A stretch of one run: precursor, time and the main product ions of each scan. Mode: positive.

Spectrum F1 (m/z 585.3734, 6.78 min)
86.109 [44]
120.986 [36]
158.966 [28]
215.145 [28]
218.081 [34]
224.883 [24]
241.171 [38]
244.926 [34]
245.985 [26]
252.883 [25]
258.996 [24]
264.932 [59]
297.340 [33]
298.310 [25]
303.149 [24]
322.145 [25]
336.934 [27]
376.316 [31]
414.788 [27]
422.185 [25]
478.829 [26]
501.320 [24]
505.291 [32]
515.761 [31]
531.443 [34]
551.348 [28]
583.390 [121]
585.375 [999]

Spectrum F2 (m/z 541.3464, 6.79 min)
90.977 [20]
117.092 [16]
133.084 [16]
137.061 [15]
158.968 [16]
177.113 [29]
183.104 [15]
184.888 [15]
200.952 [335]
229.199 [17]
242.856 [16]
256.269 [26]
273.176 [18]
310.291 [27]
311.287 [15]
315.155 [16]
320.863 [15]
336.931 [60]
357.233 [16]
361.200 [15]
379.102 [15]
423.301 [21]
437.200 [15]
508.779 [17]
521.304 [15]
537.785 [17]
538.605 [18]
541.349 [999]

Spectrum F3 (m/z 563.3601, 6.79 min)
80.945 [21]
90.975 [30]
146.096 [28]
158.963 [80]
184.892 [60]
194.122 [21]
226.952 [329]
281.050 [21]
292.992 [23]
294.866 [44]
299.363 [29]
320.851 [17]
322.863 [21]
346.793 [21]
362.909 [36]
388.778 [37]
392.982 [17]
426.806 [19]
487.363 [21]
497.264 [22]
497.323 [23]
511.392 [23]
518.396 [23]
536.161 [26]
560.371 [23]
561.382 [39]
561.525 [22]
563.357 [999]

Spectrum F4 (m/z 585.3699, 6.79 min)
80.949 [43]
121.990 [39]
158.957 [42]
167.996 [44]
177.050 [42]
190.922 [48]
205.085 [86]
226.952 [38]
267.169 [42]
290.090 [53]
311.251 [35]
333.938 [54]
385.309 [56]
416.250 [41]
418.265 [42]
423.058 [65]
447.267 [59]
487.343 [47]
514.536 [48]
519.329 [127]
519.828 [111]
537.194 [42]
538.344 [79]
568.353 [54]
582.335 [85]
582.623 [57]
583.324 [75]
585.371 [999]

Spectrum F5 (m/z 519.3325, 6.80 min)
90.062 [12]
106.969 [20]
158.963 [13]
161.115 [11]
184.064 [19]
184.894 [17]
211.988 [18]
224.877 [19]
227.185 [13]
245.110 [11]
246.860 [16]
252.872 [11]
291.063 [13]
315.042 [13]
342.246 [15]
353.314 [15]
385.203 [19]
415.238 [13]
429.351 [16]
443.326 [28]
453.326 [13]
460.412 [11]
462.237 [18]
482.286 [15]
516.350 [17]
516.561 [17]
517.363 [50]
519.332 [999]

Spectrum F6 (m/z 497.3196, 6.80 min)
80.055 [15]
85.100 [14]
90.978 [114]
106.999 [19]
158.966 [173]
159.967 [23]
162.994 [14]
176.064 [16]
184.886 [15]
201.156 [14]
216.101 [13]
226.874 [34]
226.954 [143]
252.880 [14]
283.260 [15]
284.070 [15]
290.988 [14]
294.864 [20]
326.266 [13]
336.905 [18]
385.981 [14]
425.274 [17]
455.301 [15]
475.048 [14]
495.269 [17]
495.338 [14]
495.359 [18]
497.320 [999]

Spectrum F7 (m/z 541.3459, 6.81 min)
90.977 [39]
200.952 [825]
226.952 [47]
252.878 [35]
256.265 [63]
265.278 [117]
292.880 [35]
294.868 [70]
311.293 [50]
320.864 [43]
321.142 [41]
326.834 [47]
336.926 [100]
341.161 [35]
370.188 [38]
407.372 [48]
461.243 [41]
475.802 [52]
484.289 [36]
495.197 [41]
495.316 [55]
511.341 [71]
525.435 [35]
538.272 [43]
538.587 [57]
538.795 [64]
539.057 [42]
541.346 [999]

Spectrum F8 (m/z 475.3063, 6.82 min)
84.044 [16]
120.079 [18]
132.988 [15]
144.073 [19]
177.110 [17]
186.887 [17]
200.951 [103]
202.007 [16]
206.943 [14]
212.207 [18]
215.083 [16]
226.950 [17]
263.200 [19]
273.182 [23]
293.166 [19]
304.824 [21]
336.923 [15]
343.217 [18]
363.163 [19]
409.204 [15]
429.384 [15]
450.250 [16]
456.333 [18]
459.719 [31]
461.413 [21]
473.290 [41]
473.348 [47]
475.306 [999]

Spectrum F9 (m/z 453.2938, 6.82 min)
82.075 [46]
99.078 [34]
180.188 [34]
181.068 [28]
182.896 [41]
184.889 [101]
189.163 [27]
202.896 [25]
203.061 [25]
228.233 [23]
233.087 [32]
242.207 [20]
252.876 [123]
281.094 [31]
331.170 [29]
351.258 [24]
355.282 [31]
360.316 [63]
361.327 [45]
376.279 [27]
387.246 [35]
415.262 [46]
426.311 [35]
438.344 [36]
450.321 [124]
451.312 [73]
451.416 [31]
453.293 [999]

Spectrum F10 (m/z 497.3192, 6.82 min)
83.060 [63]
90.978 [208]
158.963 [363]
179.066 [40]
184.891 [28]
185.894 [40]
212.238 [85]
224.879 [29]
224.956 [30]
226.873 [58]
226.951 [412]
230.247 [30]
240.268 [31]
251.143 [34]
284.263 [36]
290.857 [37]
322.822 [29]
362.922 [37]
383.218 [24]
392.287 [35]
431.092 [31]
431.822 [24]
435.216 [35]
453.253 [27]
478.289 [39]
495.339 [40]
495.805 [69]
497.322 [999]

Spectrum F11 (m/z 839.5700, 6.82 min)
86.097 [64]
146.981 [20]
158.965 [22]
164.005 [17]
184.074 [189]
200.952 [31]
226.951 [219]
252.878 [26]
294.941 [32]
362.923 [56]
430.912 [82]
446.908 [15]
639.855 [15]
652.612 [21]
654.617 [60]
655.615 [16]
656.594 [216]
657.599 [112]
658.603 [34]
778.595 [40]
780.586 [280]
781.586 [119]
782.581 [21]
782.645 [23]
783.598 [18]
836.669 [15]
837.673 [37]
839.570 [999]

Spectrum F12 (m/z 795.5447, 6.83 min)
90.980 [18]
120.966 [15]
164.015 [11]
184.073 [37]
200.957 [14]
226.950 [23]
242.941 [14]
250.884 [14]
283.111 [11]
320.873 [23]
388.843 [16]
410.800 [14]
453.208 [12]
456.850 [17]
524.841 [13]
549.125 [12]
551.518 [11]
615.585 [20]
629.083 [12]
697.566 [16]
725.405 [13]
729.373 [12]
736.536 [14]
758.030 [12]
761.471 [11]
767.239 [11]
793.537 [15]
795.547 [999]

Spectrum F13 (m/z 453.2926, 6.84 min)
135.120 [97]
146.983 [107]
212.199 [90]
224.885 [112]
226.952 [51]
230.244 [124]
238.185 [90]
242.988 [107]
252.877 [124]
284.812 [90]
311.141 [66]
318.995 [80]
355.286 [107]
360.330 [63]
371.164 [53]
414.220 [61]
415.320 [90]
432.815 [78]
437.705 [90]
450.314 [136]
451.265 [83]
453.291 [999]

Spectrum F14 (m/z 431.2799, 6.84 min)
86.094 [56]
89.059 [39]
90.976 [999]
91.981 [50]
97.101 [65]
115.077 [50]
149.136 [82]
158.964 [944]
179.075 [55]
179.183 [46]
198.991 [39]
215.048 [50]
226.151 [53]
226.951 [835]
229.000 [55]
233.148 [43]
253.314 [34]
256.260 [47]
281.100 [62]
329.104 [34]
345.224 [37]
359.159 [46]
360.174 [42]
428.314 [56]
429.272 [82]
429.316 [152]
429.437 [36]
431.282 [168]

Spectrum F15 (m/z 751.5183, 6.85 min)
119.089 [13]
124.999 [14]
140.070 [21]
146.981 [14]
184.074 [102]
185.079 [19]
207.071 [13]
216.094 [20]
222.230 [17]
226.949 [17]
242.937 [14]
253.876 [14]
301.212 [20]
311.216 [13]
406.766 [13]
419.853 [14]
446.967 [13]
487.223 [13]
506.305 [18]
570.518 [35]
585.349 [14]
648.792 [14]
687.578 [21]
688.622 [19]
694.527 [13]
747.986 [18]
749.425 [14]
751.515 [999]

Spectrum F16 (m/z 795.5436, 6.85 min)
90.977 [65]
184.073 [169]
200.952 [39]
222.141 [29]
226.953 [62]
245.086 [24]
252.873 [25]
305.252 [27]
320.869 [75]
352.256 [32]
355.268 [79]
388.852 [54]
473.909 [28]
515.237 [25]
542.496 [35]
543.500 [25]
544.499 [32]
655.557 [23]
667.493 [26]
725.556 [70]
726.561 [29]
727.567 [27]
745.535 [24]
753.504 [28]
792.534 [33]
793.519 [40]
793.565 [25]
795.541 [999]

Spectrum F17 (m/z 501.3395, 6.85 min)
90.976 [467]
158.964 [228]
160.969 [55]
176.973 [39]
177.982 [44]
184.125 [45]
184.890 [226]
185.884 [42]
226.869 [40]
226.952 [317]
227.946 [49]
252.880 [195]
264.155 [61]
294.859 [41]
376.293 [45]
412.287 [48]
421.414 [81]
443.308 [52]
443.357 [44]
444.349 [131]
459.196 [42]
482.375 [49]
498.309 [42]
498.338 [41]
498.426 [42]
499.263 [47]
499.326 [76]
501.343 [999]

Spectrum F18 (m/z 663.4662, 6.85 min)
158.962 [27]
184.885 [26]
200.952 [37]
252.273 [15]
252.875 [17]
253.877 [14]
264.271 [195]
265.277 [33]
282.281 [25]
320.871 [15]
323.034 [12]
324.964 [12]
334.136 [15]
336.938 [24]
388.852 [16]
394.879 [14]
416.769 [12]
420.905 [12]
433.339 [12]
457.052 [11]
459.311 [12]
465.255 [15]
630.617 [11]
631.596 [11]
633.401 [15]
661.396 [13]
661.667 [12]
663.467 [999]

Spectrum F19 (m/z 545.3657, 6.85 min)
83.062 [56]
90.062 [49]
90.977 [65]
107.973 [70]
121.027 [40]
186.063 [46]
202.959 [46]
219.061 [40]
226.871 [46]
227.910 [65]
252.885 [98]
276.114 [48]
285.268 [42]
287.303 [66]
294.871 [52]
319.104 [48]
339.200 [57]
340.971 [62]
368.014 [47]
390.155 [39]
406.764 [43]
413.236 [43]
418.217 [48]
487.358 [193]
528.484 [42]
542.350 [75]
543.359 [125]
545.365 [999]

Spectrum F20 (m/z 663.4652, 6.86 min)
80.949 [17]
90.978 [28]
109.068 [19]
175.043 [26]
184.890 [39]
193.197 [14]
226.954 [33]
252.267 [125]
252.884 [24]
263.280 [17]
264.269 [324]
282.280 [36]
283.280 [24]
286.992 [21]
320.824 [15]
320.871 [22]
412.988 [17]
528.992 [19]
551.370 [14]
563.376 [15]
618.619 [22]
620.068 [14]
629.889 [17]
630.621 [40]
648.633 [37]
649.637 [18]
661.440 [20]
663.466 [999]

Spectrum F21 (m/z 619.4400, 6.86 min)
169.044 [21]
174.132 [23]
216.907 [22]
264.271 [30]
267.941 [23]
272.977 [20]
309.961 [27]
331.936 [20]
347.190 [20]
347.226 [24]
351.958 [35]
373.979 [20]
393.977 [42]
413.974 [24]
415.967 [52]
457.982 [66]
475.992 [26]
477.984 [81]
494.009 [37]
540.002 [201]
553.174 [26]
555.245 [22]
558.022 [67]
584.865 [22]
585.363 [25]
605.607 [23]
617.416 [32]
619.439 [999]

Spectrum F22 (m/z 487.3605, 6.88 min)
80.948 [51]
90.978 [66]
132.992 [22]
151.959 [28]
158.960 [22]
200.953 [18]
216.923 [59]
217.086 [37]
218.077 [21]
218.923 [19]
226.951 [42]
228.234 [28]
264.886 [20]
268.088 [17]
284.813 [32]
304.847 [17]
311.294 [24]
400.210 [20]
401.314 [18]
403.206 [21]
411.233 [18]
429.319 [23]
429.373 [22]
442.262 [26]
443.271 [21]
485.358 [31]
485.498 [19]
487.363 [999]

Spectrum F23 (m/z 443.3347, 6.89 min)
128.943 [29]
153.051 [39]
162.050 [44]
182.897 [44]
224.878 [30]
264.190 [23]
284.849 [36]
315.160 [47]
329.140 [49]
330.945 [42]
372.168 [34]
377.255 [90]
409.764 [62]
423.349 [37]
440.440 [72]
441.259 [40]
443.334 [999]

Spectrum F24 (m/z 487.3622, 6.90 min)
80.949 [277]
90.976 [77]
123.114 [81]
156.988 [83]
158.964 [88]
161.019 [69]
171.119 [106]
182.887 [71]
184.887 [56]
216.926 [42]
218.926 [144]
226.949 [198]
249.165 [73]
256.265 [65]
285.029 [102]
374.160 [96]
399.224 [58]
440.285 [67]
449.257 [102]
484.314 [71]
484.410 [75]
485.070 [83]
485.287 [188]
485.340 [134]
485.483 [54]
487.359 [999]

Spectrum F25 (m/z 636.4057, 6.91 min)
89.060 [57]
113.132 [57]
158.964 [162]
159.969 [44]
173.121 [46]
174.949 [51]
216.922 [51]
226.950 [999]
294.940 [58]
303.046 [49]
346.882 [53]
362.855 [157]
362.925 [197]
430.915 [88]
431.843 [75]
435.089 [63]
439.225 [46]
570.369 [80]
599.375 [46]
633.272 [48]
633.333 [47]
633.389 [69]
633.428 [151]
634.141 [52]
634.198 [73]
634.345 [94]
634.449 [75]
636.400 [504]

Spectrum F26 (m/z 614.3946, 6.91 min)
83.060 [351]
193.055 [119]
193.082 [54]
242.848 [53]
242.944 [58]
253.139 [49]
278.118 [49]
283.155 [73]
293.013 [50]
304.936 [55]
361.018 [50]
378.924 [50]
383.015 [69]
413.222 [63]
455.298 [66]
466.232 [57]
476.283 [50]
477.216 [51]
499.359 [50]
545.265 [50]
548.866 [88]
578.855 [69]
586.469 [50]
599.276 [66]
611.368 [211]
612.274 [76]
612.366 [86]
614.394 [999]

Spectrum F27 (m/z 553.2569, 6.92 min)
83.062 [13]
105.066 [11]
171.006 [16]
174.962 [12]
175.133 [18]
184.887 [13]
216.921 [19]
220.062 [18]
242.086 [15]
261.145 [15]
264.919 [11]
311.294 [13]
337.993 [15]
349.285 [16]
370.233 [12]
381.186 [13]
389.182 [12]
419.182 [73]
420.190 [29]
435.160 [10]
473.257 [11]
474.303 [11]
479.160 [11]
497.383 [10]
550.624 [23]
551.375 [26]
551.650 [38]
553.256 [999]

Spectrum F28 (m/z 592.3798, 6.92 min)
90.978 [56]
158.963 [45]
185.894 [30]
191.035 [36]
199.991 [37]
226.955 [30]
253.887 [26]
314.174 [29]
321.863 [52]
325.209 [63]
326.322 [27]
353.275 [63]
388.849 [44]
415.239 [28]
439.300 [39]
451.293 [56]
456.825 [28]
457.332 [279]
458.335 [37]
475.346 [53]
525.314 [51]
526.313 [34]
553.251 [43]
588.537 [28]
589.311 [78]
589.393 [39]
590.433 [32]
592.380 [999]

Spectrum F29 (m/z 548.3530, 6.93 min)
83.050 [11]
124.081 [20]
133.066 [12]
140.970 [11]
144.079 [21]
158.970 [11]
180.077 [13]
184.891 [14]
218.924 [10]
263.129 [12]
371.332 [11]
374.205 [18]
376.320 [13]
394.941 [12]
416.767 [12]
437.254 [13]
437.284 [21]
484.276 [10]
487.355 [17]
505.260 [15]
513.330 [12]
532.511 [11]
538.475 [14]
545.285 [24]
545.412 [16]
546.346 [18]
546.407 [52]
548.354 [999]

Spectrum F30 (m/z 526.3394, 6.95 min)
90.976 [21]
151.039 [17]
153.005 [14]
158.962 [15]
184.886 [17]
190.976 [17]
193.050 [18]
204.146 [19]
226.949 [35]
249.139 [15]
252.872 [27]
310.146 [14]
320.860 [21]
325.214 [35]
326.217 [17]
358.939 [16]
374.296 [17]
383.288 [16]
443.344 [13]
457.313 [28]
458.300 [25]
460.307 [21]
460.804 [14]
474.298 [20]
522.648 [16]
524.299 [35]
524.343 [50]
526.340 [999]

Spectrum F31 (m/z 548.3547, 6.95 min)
90.977 [53]
124.997 [47]
133.091 [40]
140.973 [52]
158.962 [74]
212.982 [38]
247.202 [56]
252.878 [55]
253.875 [40]
285.283 [44]
294.861 [51]
320.135 [37]
432.845 [54]
443.347 [43]
479.312 [38]
482.322 [41]
482.822 [59]
505.142 [55]
510.353 [44]
514.396 [44]
530.408 [61]
544.642 [46]
545.226 [51]
545.291 [164]
545.403 [351]
546.294 [138]
546.394 [75]
548.353 [999]

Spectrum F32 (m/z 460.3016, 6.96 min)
90.975 [24]
119.089 [19]
120.988 [18]
123.039 [30]
125.097 [27]
128.956 [22]
131.059 [23]
142.939 [23]
158.964 [76]
184.887 [23]
185.889 [28]
208.912 [26]
253.968 [21]
313.140 [19]
315.153 [45]
316.158 [52]
332.161 [18]
367.396 [28]
404.307 [23]
417.203 [18]
422.282 [19]
446.165 [19]
457.168 [20]
457.291 [368]
457.351 [93]
458.295 [149]
458.354 [104]
460.300 [999]

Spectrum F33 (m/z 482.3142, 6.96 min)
90.978 [16]
105.078 [27]
119.084 [18]
140.066 [17]
151.069 [18]
164.936 [15]
210.054 [17]
225.073 [16]
326.309 [16]
345.117 [26]
347.138 [26]
395.173 [18]
395.714 [16]
396.100 [14]
399.308 [27]
421.241 [13]
437.116 [24]
437.271 [39]
438.258 [15]
439.320 [14]
450.246 [27]
478.126 [22]
479.282 [51]
480.273 [14]
480.465 [30]
482.312 [999]

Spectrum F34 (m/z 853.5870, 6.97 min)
184.074 [37]
200.952 [32]
204.091 [10]
226.951 [15]
242.944 [26]
280.299 [12]
292.301 [37]
310.924 [27]
312.946 [10]
378.914 [40]
388.858 [10]
420.883 [11]
446.822 [11]
446.901 [17]
472.905 [14]
582.868 [11]
658.639 [18]
659.660 [15]
670.604 [25]
671.616 [34]
676.660 [12]
688.622 [11]
792.596 [18]
794.606 [19]
795.597 [39]
851.528 [19]
851.651 [14]
853.588 [999]

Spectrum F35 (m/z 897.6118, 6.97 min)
158.965 [26]
184.882 [19]
216.936 [21]
226.951 [62]
326.893 [18]
352.798 [20]
352.919 [51]
378.915 [21]
394.902 [20]
417.936 [21]
420.779 [17]
420.890 [37]
441.259 [18]
488.887 [31]
556.877 [40]
575.512 [18]
611.459 [29]
654.605 [19]
656.589 [18]
675.272 [20]
688.620 [39]
713.491 [24]
734.697 [20]
781.156 [17]
825.643 [17]
894.758 [24]
895.692 [20]
897.612 [999]

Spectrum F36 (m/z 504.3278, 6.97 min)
123.040 [52]
184.887 [76]
186.907 [58]
205.157 [42]
211.206 [72]
226.956 [58]
249.114 [54]
252.877 [307]
252.999 [41]
253.874 [91]
260.858 [48]
264.261 [42]
268.960 [44]
270.892 [46]
320.857 [136]
346.772 [52]
355.298 [44]
371.156 [76]
378.914 [57]
388.871 [63]
401.283 [44]
437.189 [74]
438.290 [47]
484.408 [47]
488.484 [42]
501.373 [462]
502.377 [197]
504.330 [999]

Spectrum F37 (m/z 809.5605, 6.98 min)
86.095 [10]
104.109 [11]
125.001 [16]
184.073 [164]
185.081 [25]
200.952 [80]
226.949 [35]
303.853 [8]
336.924 [40]
355.268 [13]
472.822 [8]
472.903 [8]
567.154 [10]
582.870 [9]
626.580 [53]
627.526 [8]
627.592 [32]
663.482 [9]
712.636 [7]
739.153 [8]
739.578 [10]
750.594 [42]
751.518 [14]
751.575 [14]
752.580 [20]
775.418 [11]
807.882 [9]
809.561 [999]

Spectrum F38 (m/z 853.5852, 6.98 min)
90.979 [17]
167.105 [15]
174.953 [36]
184.073 [82]
200.956 [72]
226.952 [29]
292.301 [107]
310.929 [61]
311.922 [19]
378.913 [102]
446.823 [16]
446.903 [22]
514.887 [41]
560.845 [15]
658.648 [47]
660.674 [16]
668.581 [17]
669.579 [17]
670.606 [55]
671.613 [15]
676.653 [21]
685.369 [19]
794.597 [101]
795.607 [35]
796.595 [23]
819.521 [18]
851.563 [30]
853.587 [999]

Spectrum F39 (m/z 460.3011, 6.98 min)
90.975 [146]
128.952 [64]
158.963 [491]
166.058 [80]
184.892 [73]
226.951 [91]
253.882 [162]
254.143 [53]
257.042 [87]
262.879 [96]
275.089 [64]
315.165 [98]
317.157 [59]
327.210 [57]
355.281 [102]
360.165 [73]
361.232 [57]
397.239 [62]
403.324 [102]
404.327 [57]
405.109 [66]
457.237 [59]
457.287 [844]
457.353 [595]
458.226 [85]
458.299 [791]
458.338 [310]
460.300 [999]

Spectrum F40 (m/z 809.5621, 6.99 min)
87.099 [53]
146.983 [68]
158.968 [40]
164.987 [40]
184.073 [747]
200.950 [212]
207.991 [35]
226.953 [49]
262.873 [36]
264.923 [31]
265.944 [32]
336.923 [157]
404.917 [132]
411.179 [33]
444.372 [30]
485.364 [47]
612.365 [41]
626.576 [154]
627.593 [90]
628.604 [48]
707.515 [31]
750.585 [109]
751.520 [33]
751.581 [91]
753.608 [33]
775.996 [43]
779.635 [33]
809.560 [999]

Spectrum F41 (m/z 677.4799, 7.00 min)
90.979 [10]
126.005 [12]
128.959 [11]
154.037 [11]
156.095 [12]
158.965 [19]
184.886 [18]
200.867 [11]
200.953 [311]
226.954 [41]
245.226 [11]
267.287 [19]
293.309 [18]
336.926 [79]
378.311 [12]
404.918 [11]
472.887 [13]
475.239 [14]
537.485 [16]
538.533 [12]
674.602 [10]
675.320 [12]
675.425 [19]
675.482 [21]
675.843 [10]
677.481 [999]

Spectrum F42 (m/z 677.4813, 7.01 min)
158.962 [25]
184.887 [10]
200.952 [277]
202.962 [12]
226.957 [46]
249.139 [13]
252.282 [12]
261.133 [10]
264.265 [18]
268.936 [12]
268.965 [13]
277.177 [10]
312.856 [10]
336.925 [63]
363.285 [11]
402.945 [13]
404.917 [24]
470.980 [12]
472.717 [11]
531.391 [16]
536.532 [17]
537.503 [15]
538.528 [11]
674.730 [11]
675.415 [41]
675.553 [11]
675.765 [10]
677.480 [999]

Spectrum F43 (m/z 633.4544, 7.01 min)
90.977 [26]
158.963 [110]
161.023 [10]
200.956 [12]
226.879 [13]
226.951 [227]
252.262 [10]
264.261 [12]
268.304 [12]
291.904 [11]
294.863 [32]
310.188 [12]
320.870 [10]
362.924 [27]
395.202 [14]
407.319 [13]
432.832 [13]
497.217 [12]
498.822 [13]
518.414 [12]
536.199 [13]
548.856 [10]
599.391 [19]
599.886 [12]
630.851 [10]
631.440 [18]
631.883 [14]
633.455 [999]

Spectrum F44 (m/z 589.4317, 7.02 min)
132.992 [20]
158.964 [43]
181.088 [19]
184.890 [102]
190.928 [16]
216.923 [35]
226.947 [19]
227.773 [17]
250.963 [16]
252.878 [25]
253.874 [19]
268.994 [17]
308.863 [20]
318.047 [25]
320.872 [16]
330.283 [23]
379.314 [20]
385.270 [18]
386.230 [18]
436.255 [16]
452.280 [17]
555.368 [39]
556.369 [17]
586.284 [16]
587.344 [16]
587.403 [17]
587.570 [16]
589.429 [999]

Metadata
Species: Prevotella sp. oral taxon 317
Acquired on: maXis
Sample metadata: extract: methanol; strain: Prevotella sp. F0108; time: 72 h anaerobic incubation; medium: fecal culture medium with bile salts; material: bacterial culture; method: polar C18 reverse phase, positive ESI, maXis Q-ToF
Dataset: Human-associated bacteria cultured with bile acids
